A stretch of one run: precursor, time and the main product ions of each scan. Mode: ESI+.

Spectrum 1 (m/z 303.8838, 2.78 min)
mz: 102.0095 height: 3
mz: 112.8450 height: 3
mz: 120.0248 height: 3
mz: 128.1497 height: 3
mz: 177.8688 height: 3
mz: 180.8883 height: 3
mz: 202.0777 height: 100
mz: 203.0825 height: 20
mz: 208.8828 height: 31
mz: 223.8436 height: 3
mz: 226.8935 height: 48
mz: 280.8676 height: 32
mz: 298.8753 height: 3
mz: 303.8846 height: 4

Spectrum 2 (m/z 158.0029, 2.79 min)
mz: 78.9970 height: 4
mz: 97.0075 height: 11
mz: 106.9919 height: 31
mz: 125.0025 height: 100
mz: 148.0185 height: 6
mz: 158.0027 height: 10

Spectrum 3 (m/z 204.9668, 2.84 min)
mz: 114.9715 height: 4
mz: 118.0929 height: 3
mz: 128.8765 height: 2
mz: 145.1010 height: 3
mz: 159.1171 height: 4
mz: 163.1116 height: 4
mz: 202.0777 height: 100
mz: 203.0843 height: 21

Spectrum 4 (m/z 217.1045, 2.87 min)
mz: 60.0847 height: 2
mz: 151.8764 height: 3
mz: 202.0777 height: 100
mz: 203.0827 height: 15
mz: 217.1046 height: 85

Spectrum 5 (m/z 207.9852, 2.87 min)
mz: 49.9823 height: 2
mz: 72.9694 height: 2
mz: 84.9596 height: 3
mz: 90.9682 height: 3
mz: 174.9851 height: 4
mz: 184.9693 height: 65
mz: 190.0868 height: 3
mz: 202.0777 height: 100
mz: 203.0852 height: 17
mz: 207.9855 height: 13

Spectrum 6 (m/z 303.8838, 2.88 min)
mz: 108.0445 height: 4
mz: 153.1875 height: 3
mz: 156.0114 height: 19
mz: 202.0777 height: 100
mz: 203.0851 height: 22
mz: 208.8829 height: 27
mz: 226.8936 height: 48
mz: 243.8683 height: 3
mz: 253.0783 height: 7
mz: 271.0889 height: 7
mz: 280.8678 height: 37
mz: 281.0733 height: 21
mz: 299.0835 height: 5
mz: 303.8834 height: 3

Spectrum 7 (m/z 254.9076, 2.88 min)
mz: 121.9661 height: 4
mz: 123.9643 height: 7
mz: 128.8646 height: 5
mz: 144.0369 height: 5
mz: 187.9023 height: 9
mz: 195.0879 height: 7
mz: 202.0777 height: 58
mz: 203.0842 height: 12
mz: 214.0620 height: 8
mz: 223.0654 height: 12
mz: 231.8912 height: 11
mz: 232.0716 height: 100
mz: 241.0769 height: 23
mz: 252.0878 height: 6

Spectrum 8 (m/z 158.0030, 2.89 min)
mz: 78.9970 height: 3
mz: 97.0076 height: 10
mz: 106.9919 height: 29
mz: 125.0025 height: 100
mz: 144.0370 height: 3
mz: 148.0186 height: 6
mz: 158.0029 height: 11

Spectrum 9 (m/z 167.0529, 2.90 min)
mz: 84.9597 height: 100
mz: 92.9860 height: 4
mz: 102.9703 height: 31
mz: 107.0857 height: 3
mz: 120.9810 height: 12
mz: 121.1013 height: 4
mz: 123.1169 height: 3
mz: 125.9863 height: 9
mz: 135.0316 height: 3
mz: 143.9968 height: 28
mz: 144.0370 height: 9
mz: 149.0963 height: 4
mz: 162.0076 height: 4
mz: 167.0527 height: 3

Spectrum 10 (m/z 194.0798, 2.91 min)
mz: 55.0417 height: 1
mz: 82.0526 height: 3
mz: 109.0634 height: 14
mz: 110.0713 height: 1
mz: 135.0442 height: 2
mz: 137.0585 height: 5
mz: 138.0663 height: 29
mz: 142.9781 height: 1
mz: 155.0689 height: 6
mz: 165.0771 height: 3
mz: 170.9733 height: 2
mz: 194.0799 height: 100

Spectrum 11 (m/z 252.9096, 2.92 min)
mz: 99.9838 height: 4
mz: 121.9663 height: 15
mz: 126.8666 height: 5
mz: 144.9822 height: 10
mz: 164.8777 height: 4
mz: 185.9040 height: 15
mz: 195.1006 height: 6
mz: 202.0777 height: 100
mz: 203.0853 height: 23
mz: 203.2538 height: 4
mz: 226.9951 height: 4
mz: 229.8933 height: 29

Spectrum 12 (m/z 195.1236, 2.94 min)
mz: 110.0713 height: 5
mz: 138.0662 height: 100

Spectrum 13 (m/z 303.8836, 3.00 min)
mz: 80.0333 height: 4
mz: 96.8879 height: 4
mz: 152.1844 height: 4
mz: 190.8724 height: 8
mz: 191.8413 height: 3
mz: 202.0777 height: 100
mz: 203.0842 height: 25
mz: 208.8828 height: 40
mz: 226.8934 height: 59
mz: 262.0772 height: 4
mz: 280.8679 height: 43

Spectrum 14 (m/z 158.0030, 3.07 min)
mz: 78.9970 height: 4
mz: 97.0076 height: 10
mz: 106.9919 height: 31
mz: 125.0025 height: 100
mz: 130.0077 height: 3
mz: 148.0185 height: 7
mz: 158.0027 height: 9

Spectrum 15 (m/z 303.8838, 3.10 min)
mz: 153.1444 height: 4
mz: 153.1548 height: 3
mz: 190.8719 height: 3
mz: 202.0777 height: 100
mz: 203.0856 height: 19
mz: 208.8831 height: 34
mz: 226.8936 height: 41
mz: 252.8746 height: 4
mz: 280.8674 height: 31
mz: 303.8839 height: 6

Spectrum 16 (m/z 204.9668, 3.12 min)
mz: 145.1016 height: 4
mz: 159.1167 height: 6
mz: 176.9719 height: 5
mz: 187.1119 height: 5
mz: 202.0429 height: 3
mz: 202.0777 height: 100
mz: 203.0830 height: 17

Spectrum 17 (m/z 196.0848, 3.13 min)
mz: 113.9865 height: 13
mz: 126.9721 height: 10
mz: 131.9512 height: 6
mz: 131.9972 height: 12
mz: 138.0661 height: 25
mz: 139.0633 height: 13
mz: 139.0699 height: 71
mz: 144.9829 height: 6
mz: 149.9617 height: 6
mz: 150.0073 height: 100
mz: 168.0179 height: 38
mz: 172.9774 height: 23
mz: 173.0230 height: 21
mz: 191.0344 height: 10

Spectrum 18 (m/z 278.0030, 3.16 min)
mz: 77.0311 height: 2
mz: 93.8820 height: 2
mz: 105.0334 height: 17
mz: 200.8885 height: 2
mz: 202.0475 height: 3
mz: 202.0777 height: 100
mz: 203.0854 height: 24
mz: 252.0899 height: 6
mz: 278.0036 height: 18

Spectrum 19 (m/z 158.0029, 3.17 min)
mz: 78.9970 height: 3
mz: 95.0491 height: 3
mz: 97.0076 height: 12
mz: 103.9793 height: 2
mz: 105.0335 height: 38
mz: 106.9919 height: 32
mz: 113.9636 height: 7
mz: 125.0025 height: 100
mz: 126.9952 height: 6
mz: 130.0081 height: 3
mz: 131.9743 height: 3
mz: 145.0060 height: 3
mz: 148.0186 height: 8
mz: 158.0029 height: 10

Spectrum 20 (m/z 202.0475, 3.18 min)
mz: 52.0739 height: 5
mz: 68.0777 height: 5
mz: 132.0277 height: 5
mz: 179.0032 height: 8
mz: 202.0476 height: 100

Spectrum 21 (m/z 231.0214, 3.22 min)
mz: 99.9370 height: 4
mz: 130.9813 height: 3
mz: 202.0777 height: 100
mz: 203.0852 height: 18
mz: 208.0059 height: 21

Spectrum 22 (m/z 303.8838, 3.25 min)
mz: 74.0714 height: 3
mz: 75.9261 height: 3
mz: 202.0777 height: 100
mz: 203.0816 height: 16
mz: 208.8831 height: 29
mz: 226.8935 height: 50
mz: 234.0961 height: 3
mz: 252.8735 height: 6
mz: 280.8676 height: 31
mz: 303.8846 height: 6

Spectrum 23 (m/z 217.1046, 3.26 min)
mz: 111.0445 height: 3
mz: 139.8875 height: 3
mz: 140.8251 height: 3
mz: 152.8464 height: 4
mz: 202.0777 height: 100
mz: 203.0831 height: 19
mz: 217.1049 height: 96

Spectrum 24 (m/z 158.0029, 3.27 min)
mz: 78.9970 height: 4
mz: 97.0076 height: 10
mz: 106.9919 height: 33
mz: 125.0025 height: 100
mz: 130.0081 height: 3
mz: 148.0186 height: 6
mz: 158.0027 height: 11

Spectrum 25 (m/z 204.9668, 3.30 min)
mz: 105.0161 height: 2
mz: 114.9718 height: 4
mz: 159.1163 height: 4
mz: 202.0777 height: 100
mz: 203.0851 height: 22

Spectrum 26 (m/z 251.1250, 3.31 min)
mz: 87.8957 height: 3
mz: 127.9690 height: 3
mz: 147.0812 height: 3
mz: 202.0777 height: 100
mz: 203.0846 height: 19
mz: 215.1431 height: 3
mz: 227.9453 height: 4
mz: 251.1252 height: 37

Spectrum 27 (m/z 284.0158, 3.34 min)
mz: 54.9274 height: 3
mz: 60.0782 height: 3
mz: 71.8807 height: 3
mz: 100.0092 height: 5
mz: 101.0168 height: 9
mz: 126.9714 height: 3
mz: 138.9910 height: 4
mz: 148.0509 height: 5
mz: 184.0062 height: 17
mz: 202.0777 height: 100
mz: 203.0856 height: 18
mz: 249.2941 height: 3
mz: 284.0159 height: 36

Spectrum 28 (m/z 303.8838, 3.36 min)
mz: 57.9522 height: 4
mz: 190.8725 height: 3
mz: 202.0777 height: 100
mz: 203.0851 height: 23
mz: 208.8828 height: 33
mz: 226.8935 height: 59
mz: 237.7901 height: 4
mz: 252.8724 height: 5
mz: 280.8676 height: 42
mz: 298.8776 height: 4
mz: 303.8841 height: 6

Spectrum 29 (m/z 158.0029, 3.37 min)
mz: 78.9969 height: 3
mz: 97.0076 height: 11
mz: 106.9919 height: 32
mz: 125.0025 height: 100
mz: 148.0184 height: 8
mz: 158.0029 height: 10

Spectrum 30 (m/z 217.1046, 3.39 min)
mz: 65.9642 height: 2
mz: 76.0660 height: 2
mz: 97.0648 height: 3
mz: 120.1520 height: 3
mz: 202.0777 height: 100
mz: 203.0841 height: 21
mz: 217.1048 height: 68

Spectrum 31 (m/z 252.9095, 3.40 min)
mz: 121.9660 height: 16
mz: 126.8665 height: 6
mz: 144.9825 height: 6
mz: 177.0913 height: 2
mz: 185.9035 height: 14
mz: 195.1000 height: 4
mz: 202.0777 height: 100
mz: 203.0834 height: 21
mz: 229.8935 height: 18
mz: 252.9087 height: 3

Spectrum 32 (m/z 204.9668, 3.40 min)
mz: 49.0765 height: 2
mz: 114.9716 height: 3
mz: 159.1176 height: 3
mz: 202.0777 height: 100
mz: 203.0854 height: 20

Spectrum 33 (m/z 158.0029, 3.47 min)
mz: 78.9970 height: 3
mz: 97.0075 height: 10
mz: 106.9919 height: 31
mz: 125.0025 height: 100
mz: 130.0079 height: 2
mz: 148.0186 height: 8
mz: 158.0029 height: 12

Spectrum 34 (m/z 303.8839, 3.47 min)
mz: 76.9192 height: 2
mz: 106.9968 height: 2
mz: 108.9825 height: 2
mz: 202.0777 height: 100
mz: 203.0856 height: 22
mz: 208.8829 height: 22
mz: 226.8935 height: 33
mz: 243.8676 height: 4
mz: 249.9090 height: 2
mz: 252.8723 height: 6
mz: 280.8678 height: 27
mz: 303.8843 height: 3

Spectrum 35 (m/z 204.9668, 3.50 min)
mz: 80.8857 height: 3
mz: 97.0364 height: 2
mz: 114.9714 height: 5
mz: 141.9677 height: 3
mz: 145.1019 height: 3
mz: 163.1120 height: 3
mz: 176.9725 height: 3
mz: 184.0139 height: 2
mz: 187.1121 height: 3
mz: 202.0777 height: 100
mz: 203.0849 height: 23

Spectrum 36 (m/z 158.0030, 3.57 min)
mz: 78.9970 height: 3
mz: 97.0076 height: 11
mz: 106.9919 height: 32
mz: 125.0025 height: 100
mz: 130.0079 height: 3
mz: 148.0184 height: 8
mz: 158.0029 height: 12

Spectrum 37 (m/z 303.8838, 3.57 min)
mz: 55.9660 height: 3
mz: 139.1719 height: 3
mz: 151.8942 height: 3
mz: 202.0777 height: 100
mz: 203.0836 height: 17
mz: 208.8833 height: 24
mz: 213.7838 height: 3
mz: 226.8936 height: 38
mz: 280.8676 height: 27
mz: 298.7495 height: 3
mz: 303.8846 height: 5

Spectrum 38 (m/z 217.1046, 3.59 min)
mz: 53.0328 height: 2
mz: 69.9694 height: 3
mz: 83.0490 height: 3
mz: 97.0801 height: 3
mz: 124.9452 height: 3
mz: 164.8041 height: 3
mz: 202.0777 height: 92
mz: 203.0851 height: 17
mz: 217.1046 height: 100

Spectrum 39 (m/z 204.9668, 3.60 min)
mz: 92.8720 height: 3
mz: 114.9714 height: 5
mz: 120.0677 height: 3
mz: 159.1174 height: 4
mz: 163.1121 height: 4
mz: 169.0979 height: 3
mz: 176.9715 height: 3
mz: 177.1275 height: 3
mz: 187.1122 height: 3
mz: 196.9784 height: 3
mz: 202.0777 height: 100
mz: 203.0848 height: 21

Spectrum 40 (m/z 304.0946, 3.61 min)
mz: 55.9584 height: 3
mz: 72.8938 height: 3
mz: 123.0032 height: 3
mz: 156.0458 height: 3
mz: 190.8724 height: 4
mz: 202.0777 height: 100
mz: 203.0850 height: 22
mz: 208.8831 height: 26
mz: 226.8934 height: 42
mz: 252.8730 height: 3
mz: 273.9962 height: 4
mz: 280.8677 height: 34
mz: 298.8791 height: 5
mz: 304.0937 height: 4

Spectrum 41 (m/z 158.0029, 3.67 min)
mz: 78.9969 height: 4
mz: 97.0075 height: 11
mz: 106.9919 height: 32
mz: 125.0025 height: 100
mz: 130.0081 height: 3
mz: 148.0186 height: 7
mz: 158.0029 height: 11

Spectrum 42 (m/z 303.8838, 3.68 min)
mz: 88.9551 height: 3
mz: 89.1070 height: 3
mz: 202.0777 height: 100
mz: 203.0839 height: 20
mz: 208.8830 height: 26
mz: 226.8935 height: 53
mz: 237.0883 height: 4
mz: 243.8671 height: 5
mz: 249.9098 height: 6
mz: 252.8726 height: 5
mz: 280.8673 height: 35
mz: 303.8829 height: 6

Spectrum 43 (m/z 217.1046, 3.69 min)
mz: 63.0538 height: 2
mz: 155.1859 height: 2
mz: 180.8725 height: 2
mz: 202.0777 height: 74
mz: 203.0851 height: 16
mz: 217.1047 height: 100

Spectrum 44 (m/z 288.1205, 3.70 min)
mz: 90.8962 height: 3
mz: 93.1235 height: 3
mz: 101.0784 height: 3
mz: 117.0746 height: 4
mz: 177.9484 height: 3
mz: 202.0777 height: 100
mz: 203.0826 height: 19
mz: 288.1207 height: 20

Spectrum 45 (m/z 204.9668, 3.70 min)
mz: 80.9288 height: 4
mz: 100.1271 height: 4
mz: 114.9714 height: 4
mz: 155.8437 height: 4
mz: 159.1166 height: 5
mz: 202.0777 height: 100
mz: 203.0835 height: 19

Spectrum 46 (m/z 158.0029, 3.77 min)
mz: 78.9969 height: 4
mz: 97.0076 height: 10
mz: 106.9919 height: 30
mz: 125.0025 height: 100
mz: 130.0079 height: 3
mz: 148.0186 height: 9
mz: 158.0029 height: 11

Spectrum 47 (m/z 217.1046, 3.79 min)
mz: 79.9514 height: 3
mz: 123.0803 height: 3
mz: 127.0191 height: 3
mz: 135.0067 height: 3
mz: 155.0704 height: 4
mz: 155.8718 height: 3
mz: 164.8779 height: 3
mz: 182.1236 height: 3
mz: 202.0777 height: 100
mz: 203.0857 height: 21
mz: 217.1048 height: 80

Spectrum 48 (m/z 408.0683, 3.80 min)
mz: 71.0793 height: 2
mz: 92.0494 height: 4
mz: 93.8908 height: 2
mz: 156.0115 height: 8
mz: 202.0777 height: 100
mz: 203.0835 height: 17
mz: 205.0821 height: 2
mz: 235.0538 height: 6
mz: 253.0487 height: 2
mz: 253.0646 height: 4
mz: 408.0685 height: 12

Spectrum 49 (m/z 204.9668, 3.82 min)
mz: 91.9558 height: 2
mz: 114.9712 height: 2
mz: 130.8409 height: 2
mz: 159.1170 height: 4
mz: 173.0855 height: 2
mz: 194.9825 height: 3
mz: 202.0777 height: 100
mz: 203.0850 height: 19

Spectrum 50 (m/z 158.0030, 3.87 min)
mz: 78.9969 height: 4
mz: 97.0075 height: 11
mz: 106.9919 height: 34
mz: 125.0025 height: 100
mz: 130.0078 height: 4
mz: 148.0184 height: 9
mz: 158.0027 height: 10

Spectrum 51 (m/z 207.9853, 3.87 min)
mz: 53.9123 height: 3
mz: 174.9852 height: 7
mz: 184.9693 height: 81
mz: 202.0777 height: 100
mz: 203.0845 height: 18
mz: 207.9850 height: 20

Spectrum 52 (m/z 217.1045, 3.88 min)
mz: 99.0346 height: 3
mz: 111.0809 height: 3
mz: 140.9871 height: 3
mz: 155.0709 height: 3
mz: 173.0798 height: 3
mz: 176.0914 height: 3
mz: 202.0777 height: 91
mz: 203.0848 height: 19
mz: 217.1047 height: 100

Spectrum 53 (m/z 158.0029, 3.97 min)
mz: 78.9969 height: 4
mz: 97.0076 height: 11
mz: 106.9919 height: 32
mz: 125.0025 height: 100
mz: 130.0078 height: 3
mz: 148.0185 height: 10
mz: 158.0029 height: 10

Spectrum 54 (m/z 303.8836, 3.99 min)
mz: 202.0777 height: 100
mz: 203.0849 height: 20
mz: 208.8830 height: 21
mz: 226.8937 height: 36
mz: 243.8685 height: 4
mz: 252.8730 height: 5
mz: 280.8680 height: 28

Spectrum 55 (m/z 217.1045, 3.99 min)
mz: 100.0429 height: 3
mz: 114.0999 height: 3
mz: 121.8314 height: 3
mz: 161.1876 height: 3
mz: 175.9776 height: 3
mz: 202.0777 height: 100
mz: 203.0833 height: 20
mz: 217.1048 height: 92

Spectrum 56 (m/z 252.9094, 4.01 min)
mz: 64.0659 height: 3
mz: 83.0006 height: 3
mz: 95.0855 height: 3
mz: 121.9662 height: 23
mz: 126.8664 height: 6
mz: 137.0595 height: 4
mz: 143.1399 height: 3
mz: 144.9822 height: 5
mz: 185.9035 height: 10
mz: 195.0177 height: 3
mz: 202.0777 height: 100
mz: 203.0831 height: 19
mz: 229.8936 height: 20
mz: 252.9089 height: 3

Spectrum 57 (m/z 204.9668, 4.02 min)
mz: 69.9711 height: 3
mz: 114.9718 height: 5
mz: 132.9822 height: 3
mz: 159.1170 height: 4
mz: 163.1120 height: 4
mz: 187.1119 height: 3
mz: 202.0777 height: 100
mz: 203.0850 height: 22

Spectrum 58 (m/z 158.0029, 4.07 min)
mz: 78.9969 height: 3
mz: 97.0076 height: 12
mz: 106.9920 height: 34
mz: 125.0025 height: 100
mz: 130.0079 height: 5
mz: 148.0185 height: 11
mz: 158.0029 height: 12

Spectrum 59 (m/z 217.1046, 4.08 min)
mz: 90.1244 height: 3
mz: 176.9950 height: 3
mz: 184.2291 height: 3
mz: 202.0777 height: 100
mz: 203.0856 height: 24
mz: 217.1049 height: 100

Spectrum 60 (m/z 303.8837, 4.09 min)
mz: 51.0290 height: 3
mz: 56.9602 height: 3
mz: 132.8839 height: 3
mz: 190.8728 height: 5
mz: 202.0777 height: 100
mz: 203.0846 height: 20
mz: 208.8829 height: 31
mz: 226.8938 height: 30
mz: 249.9088 height: 4
mz: 252.8732 height: 3
mz: 280.8675 height: 21
mz: 303.8835 height: 5

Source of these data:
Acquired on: Orbitrap Exploris 480
Run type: blank
Method: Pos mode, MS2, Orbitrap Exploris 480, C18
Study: DOM Interlab Ring Trial LCMS - Lab 26
Tags: LCMS, DOM, Algal, Interlab
Repository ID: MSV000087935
